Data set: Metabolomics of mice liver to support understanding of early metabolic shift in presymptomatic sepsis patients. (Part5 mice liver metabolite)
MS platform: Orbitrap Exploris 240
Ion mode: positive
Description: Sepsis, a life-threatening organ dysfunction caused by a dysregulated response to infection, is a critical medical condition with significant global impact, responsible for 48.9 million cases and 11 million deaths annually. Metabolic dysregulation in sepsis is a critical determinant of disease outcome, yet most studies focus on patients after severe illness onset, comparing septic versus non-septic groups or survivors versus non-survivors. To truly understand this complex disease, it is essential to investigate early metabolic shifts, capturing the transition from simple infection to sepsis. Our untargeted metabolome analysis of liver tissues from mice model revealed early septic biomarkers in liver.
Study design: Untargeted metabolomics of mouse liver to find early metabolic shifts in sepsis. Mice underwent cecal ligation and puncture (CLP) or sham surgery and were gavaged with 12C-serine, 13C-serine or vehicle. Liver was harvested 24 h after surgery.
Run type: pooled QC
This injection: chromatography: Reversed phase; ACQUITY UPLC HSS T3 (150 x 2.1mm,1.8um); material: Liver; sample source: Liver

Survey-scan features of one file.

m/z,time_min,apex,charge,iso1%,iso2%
72.081,0.96,1.4e6,-,-,-
208.087,0.96,5.0e5,-,-,-
75.092,0.96,3.7e5,-,-,-
248.090,0.96,2.5e5,1,10,37
210.085,0.96,2.2e5,-,-,-
147.163,0.96,2.1e5,-,-,-
246.090,0.96,1.6e5,-,-,-
102.970,1.01,2.9e5,-,-,-
218.186,1.01,1.4e5,-,-,-
86.993,1.02,8.4e5,1,12,14
101.008,1.02,7.6e5,1,11,13
105.003,1.02,6.5e5,1,12,17
132.998,1.02,5.3e5,1,14,23
89.107,1.02,5.0e5,-,-,-
216.951,1.02,4.5e5,-,-,-
130.965,1.02,4.5e5,-,-,-
218.984,1.02,4.4e5,1,24,25
148.976,1.02,3.0e5,-,-,-
232.923,1.02,2.4e5,1,20,14
234.961,1.02,2.4e5,-,-,-
248.901,1.02,2.3e5,-,-,-
114.988,1.02,2.2e5,-,-,-
232.999,1.02,2.1e5,-,-,-
116.986,1.02,1.9e5,-,-,-
151.009,1.02,1.9e5,-,-,-
68.982,1.02,1.9e5,-,-,-
125.953,1.02,1.8e5,-,-,-
249.949,1.02,1.7e5,1,17,17
147.014,1.02,1.7e5,-,-,-
73.084,1.02,1.6e5,-,-,-
137.030,1.02,1.3e5,-,-,-
250.933,1.02,1.2e5,1,13,18
86.009,1.02,1.2e5,-,-,-
89.964,1.04,5.5e5,-,-,-
115.087,1.05,1.0e6,-,-,-
155.079,1.07,7.3e5,-,-,-
70.065,1.07,4.8e5,-,-,-
138.053,1.07,1.5e5,-,-,-
247.038,1.07,1.4e5,-,-,-
298.187,1.08,1.2e6,1,13,-
191.077,1.08,1.0e6,-,-,-
90.977,1.08,7.4e5,-,-,-
158.964,1.08,3.0e5,-,-,-
84.081,1.08,2.8e5,-,-,-
185.069,1.09,1.2e6,-,-,-
124.923,1.09,1.0e6,-,-,-
171.053,1.09,1.0e6,-,-,-
158.922,1.09,5.9e5,-,-,-
164.930,1.09,5.2e5,-,-,-
276.871,1.09,4.7e5,-,-,-
142.948,1.09,3.9e5,-,-,-
84.911,1.09,3.6e5,-,-,-
156.042,1.09,3.3e5,-,-,-
120.966,1.09,3.1e5,-,-,-
298.993,1.09,2.4e5,-,-,-
283.019,1.09,2.1e5,-,-,-
86.909,1.09,1.2e5,-,-,-
261.037,1.10,1.4e5,-,-,-
243.109,1.11,5.2e5,-,-,-
115.087,1.11,3.2e5,-,-,-
98.984,1.11,2.5e5,-,-,-
142.026,1.11,1.8e5,-,-,-
303.214,1.11,1.6e5,-,-,-
234.145,1.11,1.6e5,-,-,-
204.134,1.11,1.5e5,-,-,-
213.098,1.12,9.9e5,-,-,-
88.039,1.12,9.8e5,-,-,-
161.128,1.12,8.4e5,-,-,-
191.139,1.12,3.5e5,-,-,-
198.097,1.12,2.5e5,-,-,-
270.120,1.12,2.4e5,-,-,-
173.021,1.12,2.3e5,-,-,-
243.026,1.12,2.3e5,-,-,-
309.166,1.12,1.3e5,-,-,-
133.061,1.13,8.9e5,-,-,-
108.011,1.13,8.6e5,-,-,-
148.004,1.13,8.5e5,-,-,-
163.978,1.13,7.5e5,-,-,-
196.968,1.13,5.7e5,-,-,-
275.171,1.13,5.1e5,-,-,-
95.060,1.13,3.8e5,-,-,-
116.034,1.13,3.5e5,-,-,-
376.051,1.13,3.3e5,-,-,-
157.074,1.13,3.2e5,-,-,-
74.024,1.13,2.8e5,-,-,-
262.140,1.13,2.2e5,-,-,-
127.022,1.13,2.1e5,-,-,-
87.055,1.13,2.0e5,-,-,-
83.060,1.13,1.7e5,-,-,-
117.959,1.15,1.1e6,-,-,-
206.055,1.15,1.0e6,-,-,-
125.000,1.15,6.8e5,-,-,-
283.998,1.15,2.9e5,-,-,-
193.082,1.15,2.1e5,-,-,-
204.087,1.15,1.8e5,-,-,-
197.952,1.15,1.7e5,-,-,-
331.070,1.15,1.2e5,-,-,-
175.144,1.16,1.2e6,-,-,-
216.063,1.16,5.8e5,-,-,-
290.100,1.16,4.5e5,-,-,-
220.093,1.16,2.0e5,-,-,-
198.053,1.16,1.7e5,-,-,-
172.992,1.16,1.6e5,-,-,-
189.980,1.17,5.9e5,-,-,-
248.161,1.17,4.8e5,-,-,-
291.166,1.17,2.2e5,-,-,-
163.071,1.17,2.0e5,-,-,-
170.058,1.18,4.2e5,-,-,-
290.087,1.18,2.1e5,-,-,-
194.058,1.19,7.4e5,-,-,-
101.071,1.19,5.5e5,-,-,-
560.079,1.19,4.1e5,1,17,-
185.032,1.19,3.6e5,-,-,-
326.108,1.19,3.0e5,-,-,-
247.001,1.19,2.7e5,-,-,-
179.055,1.19,1.9e5,-,-,-
148.074,1.19,1.7e5,-,-,-
115.039,1.19,1.3e5,-,-,-
248.088,1.19,1.2e5,-,-,-
169.058,1.20,3.5e5,-,-,-
119.118,1.20,2.1e5,-,-,-
296.066,1.21,1.4e6,1,15,-
85.028,1.21,9.4e5,1,10,-
257.124,1.21,5.4e5,-,-,-
116.071,1.21,5.3e5,-,-,-
158.092,1.21,4.2e5,-,-,-
132.065,1.21,3.5e5,-,-,-
176.116,1.21,2.8e5,-,-,-
177.087,1.21,2.6e5,-,-,-
332.193,1.21,2.6e5,-,-,-
247.058,1.21,2.4e5,-,-,-
178.107,1.21,2.2e5,-,-,-
210.134,1.21,1.8e5,-,-,-
221.077,1.21,1.7e5,-,-,-
124.087,1.22,7.0e5,-,-,-
153.092,1.22,7.0e5,-,-,-
284.135,1.22,4.2e5,-,-,-
382.043,1.22,4.1e5,-,-,-
154.134,1.22,3.9e5,-,-,-
204.098,1.22,3.2e5,-,-,-
358.035,1.22,2.4e5,-,-,-
305.182,1.22,2.3e5,-,-,-
76.076,1.22,1.4e5,-,-,-
106.086,1.22,1.3e5,-,-,-
282.155,1.22,1.2e5,-,-,-
280.995,1.23,1.3e6,1,12,11
261.119,1.23,1.0e6,-,-,-
276.155,1.23,9.3e5,1,13,-
127.039,1.23,7.3e5,-,-,-
162.076,1.23,6.3e5,-,-,-
97.028,1.23,5.2e5,-,-,-
217.082,1.23,5.0e5,-,-,-
294.148,1.23,4.7e5,-,-,-
407.076,1.23,4.3e5,-,-,-
446.159,1.23,3.2e5,-,-,-
415.053,1.23,2.8e5,-,-,-
250.122,1.23,2.8e5,-,-,-
355.032,1.23,2.3e5,-,-,-
69.034,1.23,1.8e5,-,-,-
244.093,1.23,1.8e5,-,-,-
109.028,1.23,1.5e5,-,-,-
405.050,1.23,1.5e5,-,-,-
160.097,1.24,1.4e6,-,-,-
207.098,1.24,6.5e5,-,-,-
335.192,1.24,3.4e5,-,-,-
146.165,1.24,3.0e5,-,-,-
391.102,1.24,2.6e5,-,-,-
175.058,1.25,9.0e5,-,-,-
162.112,1.25,4.1e5,-,-,-
153.076,1.25,1.3e5,-,-,-
289.162,1.27,2.1e5,-,-,-
105.104,1.28,6.0e5,-,-,-
205.082,1.28,2.5e5,-,-,-
140.068,1.28,2.0e5,-,-,-
237.181,1.29,8.2e5,1,16,-
257.147,1.29,7.7e5,-,-,-
156.042,1.29,3.1e5,-,-,-
219.170,1.29,1.3e5,-,-,-
159.077,1.30,3.6e5,-,-,-
176.103,1.30,3.2e5,-,-,-
166.053,1.31,8.2e5,-,-,-
233.063,1.31,5.3e5,-,-,-
89.964,1.31,5.0e5,-,-,-
210.097,1.31,2.7e5,-,-,-
249.037,1.31,2.5e5,-,-,-
360.150,1.31,1.8e5,-,-,-
228.108,1.31,1.7e5,-,-,-
168.087,1.32,8.8e5,-,-,-
118.061,1.32,3.9e5,-,-,-
262.103,1.32,3.4e5,-,-,-
73.969,1.32,3.4e5,-,-,-
150.076,1.32,3.0e5,-,-,-
146.081,1.32,2.5e5,-,-,-
259.086,1.32,1.4e5,-,-,-
260.053,1.33,1.2e6,1,12,7
186.076,1.33,1.1e6,-,-,-
144.065,1.33,2.3e5,-,-,-
133.050,1.33,2.0e5,-,-,-
222.097,1.34,9.3e5,1,10,-
184.073,1.34,5.6e5,-,-,-
177.087,1.34,5.3e5,-,-,-
138.055,1.34,4.7e5,-,-,-
168.066,1.34,3.5e5,-,-,-
465.169,1.34,2.8e5,-,-,-
370.074,1.35,3.4e5,-,-,-
303.177,1.35,1.9e5,-,-,-
69.034,1.36,4.5e5,-,-,-
276.167,1.36,4.3e5,-,-,-
159.051,1.36,4.1e5,-,-,-
170.092,1.36,4.0e5,-,-,-
144.102,1.36,3.6e5,-,-,-
103.038,1.36,1.6e5,-,-,-
192.979,1.38,4.4e5,-,-,-
115.037,1.38,3.9e5,-,-,-
181.033,1.38,1.9e5,-,-,-
69.137,1.39,8.8e5,-,-,-
111.148,1.39,6.4e5,-,-,-
172.166,1.39,5.3e5,-,-,-
168.044,1.39,3.2e5,-,-,-
114.055,1.39,2.6e5,-,-,-
119.959,1.39,1.7e5,-,-,-
145.134,1.39,1.3e5,-,-,-
66.116,1.39,1.3e5,-,-,-
275.135,1.39,1.2e5,-,-,-
332.274,1.40,1.1e6,-,-,-
323.218,1.40,1.1e6,-,-,-
163.110,1.40,1.1e6,-,-,-
85.028,1.40,1.1e6,-,-,-
203.086,1.40,6.3e5,-,-,-
191.102,1.40,3.5e5,-,-,-
279.191,1.40,2.1e5,-,-,-
118.943,1.40,1.8e5,-,-,-
188.176,1.41,6.2e5,-,-,-
560.078,1.41,2.4e5,-,-,-
248.124,1.41,2.3e5,-,-,-
245.076,1.41,2.1e5,-,-,-
129.066,1.41,2.0e5,-,-,-
117.959,1.42,1.4e6,-,-,-
69.045,1.43,5.7e5,-,-,-
138.055,1.43,5.4e5,-,-,-
235.092,1.43,3.1e5,-,-,-
365.105,1.44,9.3e5,1,16,4
304.162,1.44,8.6e5,-,-,-
381.079,1.44,3.8e5,1,15,-
114.091,1.44,3.0e5,-,-,-
76.076,1.44,2.6e5,-,-,-
145.050,1.44,1.8e5,-,-,-
325.113,1.46,1.1e6,1,17,-
278.128,1.46,3.2e5,-,-,-
221.113,1.46,3.1e5,-,-,-
205.082,1.46,1.9e5,-,-,-
707.221,1.46,1.6e5,-,-,-
222.097,1.47,7.2e5,1,10,-
71.069,1.47,6.6e5,-,-,-
458.187,1.47,6.6e5,1,21,-
215.995,1.47,5.6e5,-,-,-
144.066,1.47,5.5e5,1,7,-
161.092,1.47,5.4e5,-,-,-
210.089,1.47,1.6e5,-,-,-
175.071,1.48,1.5e5,-,-,-
98.060,1.48,1.5e5,-,-,-
69.045,1.49,4.9e5,-,-,-
120.066,1.49,3.0e5,-,-,-
173.042,1.50,6.8e5,-,-,-
168.087,1.50,3.5e5,-,-,-
465.169,1.50,2.4e5,-,-,-
586.195,1.50,1.7e5,-,-,-
249.063,1.50,1.6e5,-,-,-
115.087,1.50,1.4e5,-,-,-
120.102,1.51,1.0e6,-,-,-
168.066,1.51,9.8e5,1,10,-
260.053,1.51,4.7e5,1,8,-
126.055,1.51,2.8e5,-,-,-
176.128,1.52,7.2e5,-,-,-
269.117,1.54,5.8e5,-,-,-
286.114,1.54,2.1e5,-,-,-
192.123,1.54,1.4e5,-,-,-
117.959,1.55,1.4e6,-,-,-
147.076,1.55,1.1e6,-,-,-
100.076,1.55,9.5e5,-,-,-
87.044,1.55,8.3e5,-,-,-
134.027,1.55,7.3e5,-,-,-
133.074,1.55,6.8e5,-,-,-
162.076,1.55,5.9e5,-,-,-
162.956,1.55,5.5e5,-,-,-
218.113,1.55,4.0e5,-,-,-
252.163,1.55,3.5e5,-,-,-
73.969,1.55,3.0e5,-,-,-
102.055,1.55,3.0e5,-,-,-
481.014,1.55,2.7e5,-,-,-
218.150,1.55,2.7e5,-,-,-
188.128,1.55,2.5e5,-,-,-
252.144,1.55,2.5e5,-,-,-
203.103,1.55,2.4e5,-,-,-
97.028,1.55,2.4e5,-,-,-
88.022,1.55,2.3e5,-,-,-
430.107,1.55,2.2e5,-,-,-
163.940,1.55,2.2e5,-,-,-
161.092,1.55,2.0e5,-,-,-
177.956,1.55,1.9e5,-,-,-
186.112,1.55,1.9e5,-,-,-
134.961,1.55,1.8e5,-,-,-
187.071,1.55,1.7e5,-,-,-
205.082,1.55,1.4e5,-,-,-
304.162,1.55,1.3e5,-,-,-
333.188,1.55,1.3e5,-,-,-
278.128,1.55,1.3e5,-,-,-
127.050,1.55,1.3e5,-,-,-
191.103,1.56,8.4e5,-,-,-
219.098,1.56,8.1e5,-,-,-
201.087,1.56,7.5e5,-,-,-
143.082,1.56,6.4e5,-,-,-
157.061,1.56,5.9e5,-,-,-
276.119,1.56,5.7e5,-,-,-
317.193,1.56,3.7e5,-,-,-
298.151,1.56,2.9e5,-,-,-
148.060,1.56,2.6e5,-,-,-
200.103,1.56,2.4e5,-,-,-
172.992,1.56,2.0e5,-,-,-
250.086,1.56,1.9e5,-,-,-
404.226,1.56,1.2e5,-,-,-
328.161,1.56,1.2e5,-,-,-
255.145,1.57,6.7e5,1,12,-
210.061,1.58,5.7e5,-,-,-
169.097,1.58,1.7e5,-,-,-
215.016,1.58,1.4e5,-,-,-
102.091,1.59,2.8e5,-,-,-
237.090,1.59,1.5e5,-,-,-
193.064,1.59,1.5e5,-,-,-
521.106,1.61,4.1e5,1,24,64
302.026,1.61,1.4e5,-,-,-
277.103,1.62,6.2e5,1,12,-
132.102,1.62,5.3e5,-,-,-
259.092,1.62,4.9e5,1,10,-
292.018,1.62,3.0e5,1,12,42
252.078,1.62,2.5e5,-,-,-
171.076,1.62,1.7e5,-,-,-
246.091,1.63,1.2e5,-,-,-
144.066,1.64,1.3e6,1,7,-
116.107,1.64,2.1e5,-,-,-
217.118,1.66,2.8e5,-,-,-
175.108,1.66,1.5e5,-,-,-
288.228,1.67,2.0e5,-,-,-
251.070,1.68,1.2e5,-,-,-
188.115,1.69,1.4e5,-,-,-
260.172,1.71,1.3e5,-,-,-
80.049,1.72,5.2e5,-,-,-
141.066,1.73,1.4e6,1,7,-
74.096,1.73,1.1e6,1,5,-
89.964,1.73,6.2e5,1,3,-
248.113,1.73,3.5e5,1,10,-
189.123,1.73,2.8e5,1,10,-
248.160,1.73,2.1e5,-,-,-
190.144,1.73,1.7e5,-,-,-
95.060,1.73,1.4e5,-,-,-
264.873,1.74,2.1e5,-,-,-
204.147,1.75,2.5e5,-,-,-
302.067,1.75,2.2e5,-,-,-
263.889,1.75,1.8e5,1,8,-
198.087,1.77,1.2e6,1,9,-
281.107,1.77,3.1e5,-,-,-
187.108,1.78,8.5e5,1,9,-
80.049,1.78,8.2e5,-,-,-
232.129,1.79,5.4e5,1,12,-
317.193,1.79,2.3e5,-,-,-
147.076,1.79,1.5e5,-,-,-
173.092,1.79,1.3e5,-,-,-
72.081,1.80,1.1e6,-,-,-
360.224,1.80,1.5e5,-,-,-
324.059,1.81,1.2e5,-,-,-
218.011,1.83,5.4e5,-,-,-
253.129,1.83,4.1e5,-,-,-
405.155,1.83,3.4e5,-,-,-
289.085,1.83,3.0e5,-,-,-
255.098,1.83,1.2e5,-,-,-
363.151,1.84,3.3e5,1,17,-
177.087,1.85,1.1e6,-,-,-
389.104,1.85,2.9e5,-,-,-
418.157,1.86,8.0e5,1,15,3
101.060,1.86,2.5e5,-,-,-
144.048,1.87,9.1e5,-,-,-
104.071,1.87,5.2e5,-,-,-
287.117,1.87,2.7e5,-,-,-
347.204,1.87,2.0e5,-,-,-
684.256,1.87,1.7e5,1,38,-
123.075,1.87,1.5e5,-,-,-
667.229,1.87,1.3e5,1,39,-
80.050,1.88,1.3e6,1,5,-
222.112,1.88,1.1e6,1,16,5
260.172,1.88,5.6e5,-,-,-
289.187,1.88,2.2e5,-,-,-
305.182,1.88,1.4e5,-,-,-
256.275,1.89,3.8e5,-,-,-
180.069,1.89,2.7e5,1,12,-
245.113,1.89,2.3e5,-,-,-
255.145,1.89,2.1e5,-,-,-
207.098,1.89,1.9e5,-,-,-
140.143,1.89,1.8e5,-,-,-
245.161,1.89,1.6e5,-,-,-
244.111,1.89,1.5e5,-,-,-
